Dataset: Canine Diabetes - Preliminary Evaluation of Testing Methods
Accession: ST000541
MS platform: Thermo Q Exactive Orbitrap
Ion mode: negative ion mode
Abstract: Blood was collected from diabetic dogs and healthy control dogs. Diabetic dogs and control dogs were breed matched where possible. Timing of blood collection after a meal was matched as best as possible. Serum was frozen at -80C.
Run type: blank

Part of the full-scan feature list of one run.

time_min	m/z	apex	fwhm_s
5.18	89.0764	5.7e4	3
5.18	244.9283	3.0e4	6
5.19	118.9873	7.7e4	300
5.19	117.0192	3.5e4	6
5.19	313.9459	3.0e4	4
5.21	226.9278	2.6e4	4
5.25	204.9569	2.8e4	2
5.27	308.9304	2.7e4	3
5.28	227.9003	2.5e4	3
5.29	88.8990	9.0e4	1
5.29	230.9556	2.5e4	4
5.30	148.9545	1.0e5	306
5.33	88.8987	8.7e4	1
5.33	144.9916	2.7e4	7
5.35	229.9159	2.8e4	3
5.35	88.9007	7.0e4	3
5.37	88.8992	7.1e4	2
5.39	286.9333	5.0e4	344
5.40	88.8989	9.0e4	1
5.40	100.9879	1.6e5	15
5.40	89.0752	1.0e5	2
5.43	89.0747	7.0e4	1
5.43	310.9171	3.1e4	2
5.43	89.0770	3.1e4	2
5.44	227.9004	2.9e4	4
5.44	350.8907	2.5e4	1
5.46	89.0750	8.8e4	2
5.46	93.0074	9.2e4	95
5.46	88.8990	8.7e4	2
5.47	88.9011	5.8e4	2
5.48	78.9585	2.6e4	3
5.49	180.8811	2.4e4	2
5.52	89.0768	3.8e4	2
5.53	94.9945	3.2e4	4
5.56	100.9879	1.5e5	15
5.58	88.8987	9.6e4	2
5.58	88.9010	9.0e4	1
5.60	89.0753	1.1e5	1
5.62	244.9282	3.1e4	7
5.63	440.8851	3.4e4	4
5.64	90.9802	3.0e4	23
5.65	89.0768	4.0e4	1
5.66	110.0246	2.5e4	4
5.68	257.8191	3.2e4	4
5.68	524.8628	2.5e4	2
5.70	178.9777	5.5e4	26
5.70	308.9303	2.8e4	3
5.70	313.9458	2.4e4	4
5.73	89.0751	1.4e5	2
5.73	88.8988	1.2e5	2
5.73	144.9917	3.4e4	8
5.73	88.9010	1.0e5	1
5.74	244.9279	2.5e4	3
5.76	189.9992	6.5e4	49
5.80	197.8078	2.9e4	4
5.82	89.0749	1.1e5	5
5.83	257.8192	2.6e4	8
5.84	88.8993	1.1e5	2
5.84	100.9879	1.1e5	4
5.84	89.0108	1.6e5	2
5.85	89.0766	7.7e4	2
5.86	316.9474	2.4e4	3
5.90	91.0260	2.9e4	23
5.91	92.0250	9.8e4	10
5.93	92.0250	1.1e5	1
5.96	197.8079	3.2e4	5
5.96	92.0250	1.2e5	2
5.97	88.8992	6.2e4	1
5.98	195.8110	2.6e4	6
5.98	88.9012	5.2e4	2
5.98	89.0751	7.0e4	3
5.99	92.0250	1.3e5	2
6.00	201.0151	7.6e4	50
6.02	103.9988	2.7e4	12
6.04	89.0101	1.6e5	4
6.04	92.0250	1.5e5	2
6.04	100.9879	7.9e4	4
6.05	155.0099	8.0e4	51
6.07	127.9993	7.0e4	42
6.07	174.0043	6.1e4	38
6.07	131.0179	3.2e4	36
6.08	115.9989	8.5e4	58
6.08	158.0094	8.2e4	51
6.08	149.0090	6.9e4	43
6.08	204.0148	3.0e4	28
6.08	146.0096	1.1e5	55
6.08	231.9553	5.9e4	61
6.08	211.9811	5.8e4	55
6.09	88.8992	5.3e4	5
6.10	100.9880	7.4e4	5
6.10	142.9751	2.4e4	3
6.10	261.9517	4.0e4	8
6.11	89.0755	5.5e4	2
6.11	176.0200	2.6e4	5
6.12	88.9011	4.5e4	2
6.14	219.0257	2.7e4	14
6.21	88.8992	5.4e4	4
6.22	89.0751	6.2e4	2
6.23	88.9014	3.9e4	2
6.25	100.9880	5.4e4	17
6.27	132.0303	1.6e5	87
6.27	263.9391	2.4e4	17
6.27	117.0193	5.3e4	92
6.27	137.9808	3.3e4	32
6.27	173.0203	3.0e4	41
6.28	89.0753	4.3e4	4
6.28	88.9011	3.2e4	3
6.28	148.0252	1.5e5	57
6.29	231.0257	5.5e4	48
6.30	99.0197	1.2e5	22
6.30	89.0769	2.8e4	2
6.30	99.0085	3.5e4	210
6.30	89.0100	1.0e5	3
6.30	142.0146	9.2e4	61
6.31	109.0042	3.5e4	65
6.34	89.0766	2.8e4	1
6.35	115.0400	3.6e4	400
6.37	103.0399	3.0e4	104
6.37	88.8987	4.3e4	2
6.37	124.0040	3.2e4	13
6.38	187.0360	9.6e4	57
6.38	169.0255	1.2e5	61
6.38	89.0753	5.5e4	2
6.38	215.0310	4.8e4	43
6.38	203.0311	2.6e4	12
6.39	88.9014	3.0e4	2
6.39	185.0203	4.2e4	44
6.39	134.0095	3.0e4	26
6.40	115.0149	7.5e4	116
6.40	89.0101	1.1e5	11
6.41	96.0088	9.9e4	30
6.42	160.0250	5.8e4	54
6.46	89.0752	4.6e4	2
6.46	86.0072	4.2e4	88
6.47	88.8990	3.9e4	3
6.48	305.9416	3.2e4	29
6.48	139.0149	1.1e5	64
6.48	86.0244	7.5e4	75
6.49	257.8192	2.5e4	11
6.50	230.0417	2.5e4	9
6.50	103.0147	1.5e5	115
6.50	157.0254	1.5e5	74
6.50	102.0195	1.3e5	85
6.50	254.0417	3.0e4	6
6.51	90.9796	3.4e4	7
6.52	171.0412	1.2e5	56
6.52	127.9992	3.6e4	3
6.52	184.0363	3.3e4	52
6.52	201.0516	2.6e4	18
6.53	199.9812	6.3e4	82
6.54	242.0419	5.7e4	55
6.54	186.0519	2.9e4	42
6.54	143.0097	2.6e4	32
6.55	127.0150	1.3e5	400
6.56	91.0296	2.8e4	9
6.57	89.0753	2.9e4	2
6.57	150.9828	2.7e4	97
6.58	97.0040	6.6e4	80
6.58	147.0411	2.6e4	18
6.58	272.0523	2.8e4	4
6.58	90.9803	3.2e4	8
6.59	127.9992	3.4e4	8
6.59	74.0242	3.2e4	62
6.60	89.0102	8.6e4	16
6.61	88.9654	8.6e4	6
6.62	178.9773	8.9e4	153
6.65	88.9663	6.8e4	3
6.69	89.0752	3.4e4	3
6.69	99.0197	1.6e5	74
6.71	153.0305	9.9e4	68
6.71	110.0247	8.2e4	96
6.71	143.0462	7.9e4	81
6.71	210.0520	4.1e4	19
6.71	124.0152	3.1e4	50
6.71	199.0361	2.7e4	8
6.71	283.0683	2.6e4	29
6.71	265.0576	2.4e4	38
6.71	138.0309	1.3e5	88
6.71	96.0088	1.1e5	61
6.71	129.0306	1.1e5	78
6.71	144.0302	9.8e4	68
6.71	126.0197	8.9e4	68
6.71	168.0415	5.9e4	64
6.71	145.0255	4.9e4	56
6.71	226.0469	4.0e4	50
6.71	185.0567	3.0e4	53
6.72	182.0570	5.3e4	68
6.72	127.9990	3.4e4	8
6.72	183.0410	4.2e4	55
6.72	100.9880	3.2e4	13
6.72	154.0258	2.7e4	37
6.72	159.0411	4.4e4	69
6.73	173.0567	2.9e4	21
6.77	198.0519	4.7e4	60
6.78	88.9655	6.8e4	5
6.79	100.0401	3.9e4	75
6.79	196.0363	3.2e4	46
6.79	166.0258	2.6e4	44
6.80	90.9815	2.8e4	2
6.81	78.9585	2.8e4	149
